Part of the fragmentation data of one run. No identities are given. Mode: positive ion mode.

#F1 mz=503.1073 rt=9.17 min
m/z 73.0606 (I 7), m/z 147.0657 (I 16), m/z 149.0437 (I 6), m/z 221.0839 (I 8), m/z 265.0207 (I 8), m/z 281.0507 (I 100), m/z 326.9669 (I 9), m/z 326.9886 (I 8), m/z 415.0352 (I 13), m/z 503.1047 (I 52)

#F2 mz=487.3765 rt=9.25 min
m/z 151.0797 (I 17), m/z 165.0900 (I 24), m/z 203.1081 (I 31), m/z 217.0146 (I 18), m/z 232.9799 (I 26), m/z 427.0103 (I 100), m/z 427.3436 (I 32), m/z 427.3782 (I 26), m/z 445.3673 (I 79), m/z 487.3706 (I 62)

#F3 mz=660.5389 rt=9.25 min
m/z 252.2682 (I 3), m/z 264.2691 (I 19), m/z 292.2993 (I 8), m/z 396.4138 (I 4), m/z 642.6464 (I 3), m/z 658.4119 (I 4), m/z 660.5330 (I 100)

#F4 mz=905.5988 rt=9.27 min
m/z 217.0187 (I 23), m/z 313.2509 (I 7), m/z 429.0990 (I 7), m/z 575.5074 (I 11), m/z 578.5224 (I 8), m/z 613.4762 (I 6), m/z 711.5687 (I 100), m/z 845.5461 (I 9), m/z 893.7292 (I 6), m/z 905.5950 (I 44)

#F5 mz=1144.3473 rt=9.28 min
m/z 281.0479 (I 4), m/z 297.0834 (I 1), m/z 341.0233 (I 6), m/z 355.0700 (I 23), m/z 371.1031 (I 29), m/z 429.0832 (I 2), m/z 429.0972 (I 9), m/z 445.1217 (I 13), m/z 503.1176 (I 2), m/z 1144.3534 (I 100)

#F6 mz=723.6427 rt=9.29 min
m/z 59.0628 (I 11), m/z 59.0697 (I 10), m/z 424.3850 (I 16), m/z 457.2932 (I 17), m/z 663.4504 (I 26), m/z 663.5105 (I 10), m/z 687.5775 (I 28), m/z 688.6347 (I 39), m/z 688.6581 (I 16), m/z 723.6404 (I 100)

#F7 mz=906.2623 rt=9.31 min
m/z 221.0842 (I 8), m/z 281.0514 (I 10), m/z 295.1024 (I 3), m/z 341.0183 (I 11), m/z 355.0706 (I 27), m/z 415.0371 (I 3), m/z 429.0893 (I 38), m/z 503.1080 (I 4), m/z 889.2310 (I 3), m/z 906.2610 (I 100)

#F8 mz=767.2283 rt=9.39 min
m/z 223.0622 (I 26), m/z 266.9976 (I 43), m/z 281.0533 (I 61), m/z 297.0820 (I 21), m/z 341.0139 (I 23), m/z 355.0685 (I 100), m/z 371.1016 (I 84), m/z 429.0919 (I 19), m/z 445.1303 (I 19), m/z 519.1404 (I 17)

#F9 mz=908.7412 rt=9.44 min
m/z 311.2571 (I 2), m/z 587.4654 (I 5), m/z 597.4860 (I 30), m/z 599.5039 (I 3), m/z 621.4891 (I 3), m/z 623.5040 (I 5), m/z 626.5236 (I 2), m/z 714.6841 (I 2), m/z 891.7102 (I 7), m/z 908.7488 (I 100)

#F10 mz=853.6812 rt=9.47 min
m/z 59.0639 (I 13), m/z 59.0841 (I 1), m/z 579.5255 (I 1), m/z 597.4924 (I 1), m/z 775.5344 (I 1), m/z 793.5636 (I 1), m/z 817.6061 (I 11), m/z 835.6141 (I 1), m/z 850.9614 (I 1), m/z 853.6800 (I 100)

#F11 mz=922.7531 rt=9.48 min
m/z 428.3647 (I 12), m/z 444.3889 (I 2), m/z 445.3778 (I 3), m/z 462.3964 (I 6), m/z 577.5352 (I 2), m/z 603.5491 (I 4), m/z 604.5295 (I 2), m/z 862.7020 (I 3), m/z 890.7573 (I 19), m/z 922.7556 (I 100)

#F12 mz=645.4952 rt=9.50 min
m/z 154.0648 (I 8), m/z 197.0811 (I 100), m/z 450.9667 (I 14), m/z 585.2355 (I 16)

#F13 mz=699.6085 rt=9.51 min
m/z 120.9668 (I 4), m/z 147.1158 (I 5), m/z 383.2901 (I 3), m/z 395.3583 (I 3), m/z 397.3854 (I 29), m/z 579.5359 (I 50), m/z 601.5178 (I 94), m/z 664.6309 (I 5), m/z 699.6081 (I 100)

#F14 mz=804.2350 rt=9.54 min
m/z 223.0631 (I 23), m/z 266.9989 (I 20), m/z 281.0527 (I 48), m/z 297.0844 (I 24), m/z 341.0186 (I 33), m/z 355.0701 (I 100), m/z 371.1011 (I 94), m/z 429.0900 (I 49), m/z 445.1202 (I 42), m/z 804.2386 (I 71)

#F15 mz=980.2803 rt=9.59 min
m/z 221.0843 (I 9), m/z 281.0515 (I 19), m/z 295.1035 (I 5), m/z 341.0186 (I 10), m/z 355.0704 (I 21), m/z 415.0370 (I 6), m/z 429.0893 (I 32), m/z 503.1081 (I 28), m/z 963.2526 (I 6), m/z 980.2786 (I 100)

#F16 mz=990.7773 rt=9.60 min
m/z 281.0506 (I 28), m/z 341.0177 (I 31), m/z 355.0713 (I 79), m/z 356.0723 (I 22), m/z 371.1016 (I 100), m/z 429.0874 (I 34), m/z 445.1209 (I 54), m/z 645.4878 (I 21), m/z 796.6555 (I 55), m/z 985.2437 (I 24)

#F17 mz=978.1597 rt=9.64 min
m/z 59.0689 (I 68), m/z 287.2561 (I 100)

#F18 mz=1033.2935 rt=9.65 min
m/z 69.0498 (I 7), m/z 371.0982 (I 2), m/z 645.0165 (I 1), m/z 839.0320 (I 3), m/z 839.0596 (I 7), m/z 983.7681 (I 3), m/z 1015.0411 (I 3), m/z 1015.0684 (I 7), m/z 1030.1321 (I 2), m/z 1033.2900 (I 100)

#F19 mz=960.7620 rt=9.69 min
m/z 607.5551 (I 8), m/z 639.4997 (I 13), m/z 647.5012 (I 11), m/z 649.5201 (I 46), m/z 673.4965 (I 10), m/z 900.7511 (I 8), m/z 925.7908 (I 30), m/z 943.7485 (I 11), m/z 943.7925 (I 19), m/z 960.7603 (I 100)

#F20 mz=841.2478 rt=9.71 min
m/z 266.9973 (I 21), m/z 281.0514 (I 47), m/z 297.0836 (I 19), m/z 341.0168 (I 36), m/z 355.0704 (I 100), m/z 371.1004 (I 90), m/z 429.0903 (I 45), m/z 445.1201 (I 39), m/z 628.9907 (I 27), m/z 841.2485 (I 92)

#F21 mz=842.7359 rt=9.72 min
m/z 281.0512 (I 2), m/z 355.0694 (I 5), m/z 356.0692 (I 2), m/z 371.1018 (I 3), m/z 545.4553 (I 46), m/z 547.4723 (I 6), m/z 597.4880 (I 5), m/z 599.5026 (I 25), m/z 825.6984 (I 13), m/z 842.7258 (I 100)

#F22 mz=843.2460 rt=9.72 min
m/z 281.0515 (I 21), m/z 355.0713 (I 42), m/z 356.0696 (I 29), m/z 357.0675 (I 20), m/z 371.1000 (I 48), m/z 372.1015 (I 24), m/z 373.0995 (I 26), m/z 545.4557 (I 23), m/z 630.9937 (I 24), m/z 843.2455 (I 100)

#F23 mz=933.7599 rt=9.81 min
m/z 59.0621 (I 3), m/z 848.6829 (I 26), m/z 873.4536 (I 7), m/z 933.7722 (I 100)

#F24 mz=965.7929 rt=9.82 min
m/z 429.3793 (I 8), m/z 445.3646 (I 17), m/z 602.5302 (I 4), m/z 661.4050 (I 3), m/z 771.6456 (I 29), m/z 905.6260 (I 7), m/z 905.6840 (I 6), m/z 923.6823 (I 9), m/z 923.7280 (I 5), m/z 965.7889 (I 100)

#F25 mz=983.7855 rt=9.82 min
m/z 59.0629 (I 4), m/z 371.0941 (I 4), m/z 898.6892 (I 24), m/z 898.7159 (I 2), m/z 923.7150 (I 52), m/z 925.7155 (I 22), m/z 925.7363 (I 4), m/z 925.7531 (I 3), m/z 983.7913 (I 100)

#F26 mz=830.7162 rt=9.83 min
m/z 495.4405 (I 4), m/z 533.4563 (I 23), m/z 547.4700 (I 5), m/z 561.4869 (I 6), m/z 573.4932 (I 4), m/z 575.5009 (I 6), m/z 599.5004 (I 8), m/z 601.5147 (I 4), m/z 813.6987 (I 11), m/z 830.7212 (I 100)

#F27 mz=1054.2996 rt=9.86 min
m/z 221.0845 (I 8), m/z 281.0518 (I 14), m/z 341.0188 (I 6), m/z 355.0710 (I 29), m/z 415.0376 (I 5), m/z 429.0896 (I 19), m/z 503.1081 (I 16), m/z 577.1262 (I 5), m/z 1037.2715 (I 7), m/z 1054.2985 (I 100)

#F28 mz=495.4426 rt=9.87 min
m/z 123.1169 (I 1), m/z 183.1705 (I 5), m/z 259.0668 (I 41), m/z 495.4439 (I 100)

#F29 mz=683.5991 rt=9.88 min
m/z 165.0910 (I 9), m/z 177.0905 (I 5), m/z 191.1068 (I 3), m/z 203.1047 (I 6), m/z 231.1399 (I 4), m/z 367.3368 (I 8), m/z 427.3581 (I 35), m/z 445.3677 (I 26), m/z 579.5498 (I 6), m/z 683.5983 (I 100)

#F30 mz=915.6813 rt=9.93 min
m/z 267.0007 (I 5), m/z 281.0522 (I 11), m/z 341.0187 (I 9), m/z 355.0703 (I 26), m/z 371.1014 (I 19), m/z 429.0909 (I 12), m/z 445.1224 (I 9), m/z 503.1081 (I 6), m/z 899.7076 (I 20), m/z 915.6894 (I 100)

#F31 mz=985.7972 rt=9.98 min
m/z 59.0645 (I 5), m/z 599.5064 (I 1), m/z 900.7131 (I 9), m/z 925.7309 (I 15), m/z 927.7365 (I 12), m/z 982.6906 (I 1), m/z 985.7974 (I 100)

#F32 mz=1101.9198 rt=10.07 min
m/z 184.0731 (I 13), m/z 195.0359 (I 2), m/z 371.1042 (I 1), m/z 645.4853 (I 2), m/z 671.5062 (I 1), m/z 797.6815 (I 4), m/z 918.8514 (I 1), m/z 975.7416 (I 24), m/z 975.8114 (I 1), m/z 1101.9325 (I 100)

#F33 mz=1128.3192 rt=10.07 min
m/z 221.0844 (I 8), m/z 281.0515 (I 11), m/z 295.1037 (I 5), m/z 341.0184 (I 6), m/z 355.0708 (I 24), m/z 429.0894 (I 28), m/z 503.1083 (I 12), m/z 577.1271 (I 4), m/z 1111.2919 (I 10), m/z 1128.3177 (I 100)

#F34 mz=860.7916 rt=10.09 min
m/z 561.4888 (I 35), m/z 562.4903 (I 89), m/z 563.4941 (I 100), m/z 576.5068 (I 6), m/z 599.5036 (I 9), m/z 600.5067 (I 49), m/z 601.5096 (I 72), m/z 603.5261 (I 7), m/z 825.7267 (I 5), m/z 843.7386 (I 51)

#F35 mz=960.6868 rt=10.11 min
m/z 339.2896 (I 14), m/z 599.5012 (I 54), m/z 601.5195 (I 44), m/z 625.5178 (I 100), m/z 647.5036 (I 24), m/z 649.5170 (I 33), m/z 875.7184 (I 36), m/z 902.7283 (I 22), m/z 929.7509 (I 15), m/z 960.6923 (I 61)

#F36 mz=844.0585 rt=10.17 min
m/z 151.0740 (I 14), m/z 165.0952 (I 25), m/z 825.6891 (I 22), m/z 826.7312 (I 100), m/z 828.6966 (I 44)

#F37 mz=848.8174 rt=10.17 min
m/z 548.4756 (I 50), m/z 549.4824 (I 93), m/z 550.4913 (I 97), m/z 551.4948 (I 100), m/z 574.4917 (I 72), m/z 575.4969 (I 99), m/z 576.5066 (I 61), m/z 577.5099 (I 76), m/z 602.5221 (I 43), m/z 603.5255 (I 63)

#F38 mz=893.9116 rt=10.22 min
m/z 239.2367 (I 8), m/z 263.2364 (I 15), m/z 313.2736 (I 10), m/z 337.2735 (I 10), m/z 573.4860 (I 23), m/z 575.5005 (I 100), m/z 577.5169 (I 21), m/z 599.5007 (I 86), m/z 601.5165 (I 16), m/z 855.7297 (I 21)

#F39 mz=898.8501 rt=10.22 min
m/z 263.2366 (I 6), m/z 337.2736 (I 3), m/z 339.2893 (I 3), m/z 599.5031 (I 78), m/z 601.5186 (I 100), m/z 603.5324 (I 6), m/z 863.7496 (I 6), m/z 881.7600 (I 53), m/z 895.9355 (I 4)

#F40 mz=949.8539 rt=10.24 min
m/z 600.5069 (I 22), m/z 601.5175 (I 29), m/z 602.5226 (I 41), m/z 626.5239 (I 25), m/z 627.5333 (I 54), m/z 628.5375 (I 95), m/z 650.5227 (I 32), m/z 651.5347 (I 21), m/z 652.5378 (I 46), m/z 932.7783 (I 100)

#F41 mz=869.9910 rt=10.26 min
m/z 264.2679 (I 12), m/z 317.2669 (I 9), m/z 564.5206 (I 11), m/z 587.4921 (I 18), m/z 599.5025 (I 44), m/z 757.6782 (I 10), m/z 866.6817 (I 11), m/z 866.7294 (I 100), m/z 866.9849 (I 11)

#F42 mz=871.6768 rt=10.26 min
m/z 195.0340 (I 43), m/z 573.4872 (I 71), m/z 574.4916 (I 26), m/z 575.4960 (I 32), m/z 575.5233 (I 34), m/z 577.5229 (I 95), m/z 598.5128 (I 70), m/z 599.5036 (I 100), m/z 854.7303 (I 51), m/z 855.7448 (I 58)

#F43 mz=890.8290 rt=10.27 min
m/z 264.2705 (I 8), m/z 586.4805 (I 6), m/z 586.5953 (I 16), m/z 591.5220 (I 5), m/z 592.5092 (I 6), m/z 622.4814 (I 9), m/z 878.7246 (I 100), m/z 887.8578 (I 6), m/z 887.9263 (I 7), m/z 890.8279 (I 81)

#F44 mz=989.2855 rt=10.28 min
m/z 355.0688 (I 55), m/z 371.0992 (I 69), m/z 445.1203 (I 52), m/z 612.6057 (I 21), m/z 903.7604 (I 46), m/z 916.7183 (I 28), m/z 916.7374 (I 53), m/z 916.7668 (I 22), m/z 928.7316 (I 15), m/z 989.2845 (I 100)

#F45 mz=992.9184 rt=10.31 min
m/z 59.0632 (I 3), m/z 265.2542 (I 1), m/z 561.4872 (I 8), m/z 563.5078 (I 12), m/z 575.4910 (I 1), m/z 587.5106 (I 6), m/z 601.5181 (I 8), m/z 630.6139 (I 2), m/z 907.7567 (I 2), m/z 992.9045 (I 100)

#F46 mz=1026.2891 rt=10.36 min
m/z 195.0356 (I 42), m/z 339.2953 (I 27), m/z 341.0272 (I 27), m/z 355.0727 (I 78), m/z 371.1078 (I 71), m/z 429.1079 (I 34), m/z 629.5508 (I 46), m/z 653.5549 (I 84), m/z 677.5510 (I 28), m/z 1026.2953 (I 100)

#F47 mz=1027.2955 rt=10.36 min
m/z 266.9968 (I 21), m/z 281.0515 (I 20), m/z 341.0164 (I 16), m/z 355.0713 (I 56), m/z 356.0779 (I 24), m/z 357.0694 (I 16), m/z 371.1025 (I 46), m/z 429.0845 (I 15), m/z 445.1289 (I 16), m/z 1027.2997 (I 100)

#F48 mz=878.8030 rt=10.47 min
m/z 577.5216 (I 8), m/z 578.5242 (I 14), m/z 579.5247 (I 16), m/z 580.5316 (I 9), m/z 602.5536 (I 3), m/z 603.5294 (I 6), m/z 604.5355 (I 14), m/z 605.5378 (I 14), m/z 720.5828 (I 3), m/z 878.7987 (I 100)

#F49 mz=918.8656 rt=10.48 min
m/z 264.2684 (I 14), m/z 577.5168 (I 4), m/z 599.4995 (I 12), m/z 601.5172 (I 12), m/z 603.5323 (I 16), m/z 605.5456 (I 2), m/z 614.6242 (I 19), m/z 627.5342 (I 5), m/z 915.8849 (I 2), m/z 918.8629 (I 100)

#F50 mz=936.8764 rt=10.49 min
m/z 264.2679 (I 20), m/z 614.6211 (I 16), m/z 632.6349 (I 100), m/z 918.7616 (I 6), m/z 918.8639 (I 46), m/z 936.8702 (I 54)

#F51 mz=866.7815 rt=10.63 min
m/z 565.5165 (I 36), m/z 566.5195 (I 74), m/z 567.5237 (I 100), m/z 577.5154 (I 21), m/z 578.5236 (I 83), m/z 579.5239 (I 97), m/z 591.5387 (I 25), m/z 592.5378 (I 86), m/z 593.5413 (I 79), m/z 864.0660 (I 17)

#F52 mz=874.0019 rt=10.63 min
m/z 574.4948 (I 10), m/z 575.5110 (I 45), m/z 575.5417 (I 19), m/z 576.5045 (I 100), m/z 576.5583 (I 16), m/z 591.5376 (I 10), m/z 599.4928 (I 11), m/z 600.5074 (I 56), m/z 616.6376 (I 12), m/z 856.7484 (I 44)

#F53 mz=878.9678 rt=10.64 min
m/z 575.5048 (I 14), m/z 576.5070 (I 48), m/z 577.5139 (I 73), m/z 578.5233 (I 86), m/z 579.5274 (I 99), m/z 580.5386 (I 44), m/z 581.5413 (I 46), m/z 603.5348 (I 22), m/z 604.5386 (I 81), m/z 605.5425 (I 100)

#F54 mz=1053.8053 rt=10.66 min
m/z 184.0727 (I 10), m/z 195.0353 (I 61), m/z 625.4450 (I 3), m/z 629.5548 (I 3), m/z 895.7804 (I 6), m/z 993.5098 (I 6), m/z 993.6076 (I 3), m/z 993.7475 (I 5), m/z 1018.8304 (I 9), m/z 1053.8107 (I 100)

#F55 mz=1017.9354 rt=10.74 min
m/z 369.3530 (I 29), m/z 619.5599 (I 4), m/z 671.5953 (I 3), m/z 672.6063 (I 4), m/z 696.5851 (I 4), m/z 959.7993 (I 7), m/z 959.8247 (I 2), m/z 1000.8369 (I 6), m/z 1001.8083 (I 2), m/z 1017.9362 (I 100)

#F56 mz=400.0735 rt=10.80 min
m/z 148.1196 (I 45), m/z 152.1572 (I 46), m/z 161.1335 (I 85), m/z 162.1432 (I 100), m/z 176.1470 (I 89), m/z 245.2154 (I 35), m/z 262.2587 (I 36), m/z 288.2734 (I 38), m/z 303.2580 (I 39), m/z 317.3174 (I 67)

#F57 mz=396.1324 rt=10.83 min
m/z 83.0835 (I 4), m/z 140.9886 (I 11), m/z 149.0224 (I 45), m/z 195.0393 (I 39), m/z 201.0460 (I 47), m/z 202.0485 (I 100)

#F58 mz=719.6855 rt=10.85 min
m/z 161.1330 (I 3), m/z 369.3531 (I 7), m/z 370.3556 (I 8), m/z 397.3832 (I 75), m/z 398.3866 (I 100)

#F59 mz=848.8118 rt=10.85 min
m/z 547.4730 (I 5), m/z 549.4896 (I 30), m/z 551.5043 (I 22), m/z 551.5392 (I 79), m/z 561.5267 (I 13), m/z 575.5041 (I 100), m/z 577.5178 (I 16), m/z 589.5209 (I 5), m/z 603.5363 (I 11), m/z 831.7816 (I 9)

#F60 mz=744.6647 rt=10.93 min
m/z 147.1196 (I 3), m/z 243.2071 (I 4), m/z 369.3467 (I 9), m/z 397.3835 (I 100), m/z 603.5189 (I 3), m/z 629.5469 (I 5), m/z 699.5980 (I 7), m/z 744.6639 (I 39)

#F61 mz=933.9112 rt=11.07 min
m/z 575.5034 (I 42), m/z 576.5082 (I 54), m/z 603.5347 (I 32), m/z 604.5380 (I 52), m/z 632.5703 (I 49), m/z 634.5855 (I 52), m/z 635.5978 (I 57), m/z 636.6026 (I 100), m/z 659.5950 (I 32), m/z 660.6016 (I 69)

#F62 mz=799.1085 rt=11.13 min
m/z 217.0180 (I 58), m/z 393.0331 (I 3), m/z 411.0446 (I 100), m/z 587.0642 (I 9), m/z 605.0773 (I 23), m/z 781.0870 (I 4), m/z 799.0977 (I 10)

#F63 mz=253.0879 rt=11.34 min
m/z 59.0643 (I 44), m/z 114.9520 (I 4), m/z 116.9685 (I 75), m/z 134.9790 (I 7), m/z 152.9894 (I 4), m/z 195.0361 (I 100), m/z 253.0883 (I 10)

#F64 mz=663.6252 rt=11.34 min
m/z 57.0761 (I 1), m/z 71.0890 (I 1), m/z 383.1355 (I 1), m/z 439.2065 (I 3), m/z 495.2675 (I 11), m/z 551.3331 (I 10), m/z 607.3963 (I 9), m/z 663.6307 (I 100)

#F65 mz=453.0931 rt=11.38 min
m/z 217.0183 (I 34), m/z 259.0644 (I 100), m/z 453.0953 (I 23)

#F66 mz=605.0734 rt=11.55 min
m/z 217.0175 (I 100), m/z 411.0470 (I 94), m/z 587.0512 (I 3), m/z 605.0718 (I 11)

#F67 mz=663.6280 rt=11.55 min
m/z 57.0733 (I 1), m/z 123.1186 (I 2), m/z 239.2349 (I 1), m/z 383.1358 (I 3), m/z 439.2003 (I 2), m/z 439.2235 (I 2), m/z 495.2709 (I 9), m/z 551.3245 (I 7), m/z 607.3899 (I 13), m/z 663.6282 (I 100)

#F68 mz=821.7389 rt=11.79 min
m/z 522.4579 (I 7), m/z 523.4733 (I 7), m/z 524.4759 (I 12), m/z 547.4730 (I 6), m/z 548.4774 (I 16), m/z 550.4914 (I 6), m/z 575.5056 (I 6), m/z 576.5079 (I 18), m/z 744.6251 (I 6), m/z 821.7423 (I 100)

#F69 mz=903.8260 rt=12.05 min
m/z 601.5189 (I 4), m/z 602.5228 (I 9), m/z 603.5319 (I 21), m/z 604.5384 (I 43), m/z 605.5493 (I 5), m/z 606.5519 (I 8), m/z 623.5006 (I 3), m/z 843.7155 (I 2), m/z 886.7892 (I 4), m/z 903.8198 (I 100)

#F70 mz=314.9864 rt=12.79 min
m/z 120.9852 (I 31), m/z 148.9884 (I 46), m/z 154.8533 (I 37), m/z 196.9018 (I 18), m/z 212.9057 (I 75), m/z 227.0282 (I 49), m/z 232.9922 (I 100), m/z 254.9755 (I 67), m/z 256.9593 (I 25), m/z 284.9651 (I 97)

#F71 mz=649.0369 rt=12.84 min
m/z 238.9993 (I 23), m/z 455.0112 (I 100), m/z 630.9937 (I 12), m/z 649.0351 (I 20)

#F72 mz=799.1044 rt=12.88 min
m/z 217.0178 (I 52), m/z 411.0473 (I 100), m/z 587.0551 (I 18), m/z 605.0755 (I 35), m/z 781.0839 (I 9), m/z 799.1048 (I 17)

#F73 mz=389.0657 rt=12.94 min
m/z 116.9685 (I 31), m/z 134.9786 (I 5), m/z 195.0360 (I 100), m/z 371.0543 (I 16), m/z 389.0634 (I 6)

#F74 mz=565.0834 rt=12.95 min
m/z 116.9684 (I 3), m/z 195.0357 (I 26), m/z 268.9496 (I 3), m/z 310.9971 (I 5), m/z 329.0072 (I 15), m/z 371.0547 (I 100), m/z 565.0839 (I 8)

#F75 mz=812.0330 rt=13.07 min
m/z 441.9864 (I 11), m/z 515.8989 (I 4), m/z 575.9578 (I 3), m/z 618.0054 (I 100), m/z 618.1830 (I 4), m/z 812.0359 (I 27)

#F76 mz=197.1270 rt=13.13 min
m/z 88.9382 (I 15), m/z 113.0352 (I 25), m/z 114.9545 (I 9), m/z 116.9682 (I 100), m/z 117.9716 (I 32), m/z 118.9747 (I 10), m/z 135.9825 (I 5), m/z 136.9814 (I 5), m/z 155.0817 (I 24), m/z 197.1283 (I 28)

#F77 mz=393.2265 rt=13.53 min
m/z 116.9685 (I 16), m/z 149.0228 (I 100), m/z 167.0334 (I 8), m/z 195.0359 (I 43), m/z 196.0413 (I 7), m/z 232.9832 (I 10), m/z 293.0050 (I 20), m/z 310.1559 (I 6), m/z 376.2591 (I 10), m/z 393.2207 (I 25)

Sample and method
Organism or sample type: Rattus norvegicus
Study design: Plasma from obese breast cancer survivors in a clinical weight loss study (low carbohydrate or low fat diet) was profiled by LC-MS, alongside rat plasma and mammary fat pad tissue from a parallel weight loss model.
Sample: method: QTOF positive mode; material: plasma
Study: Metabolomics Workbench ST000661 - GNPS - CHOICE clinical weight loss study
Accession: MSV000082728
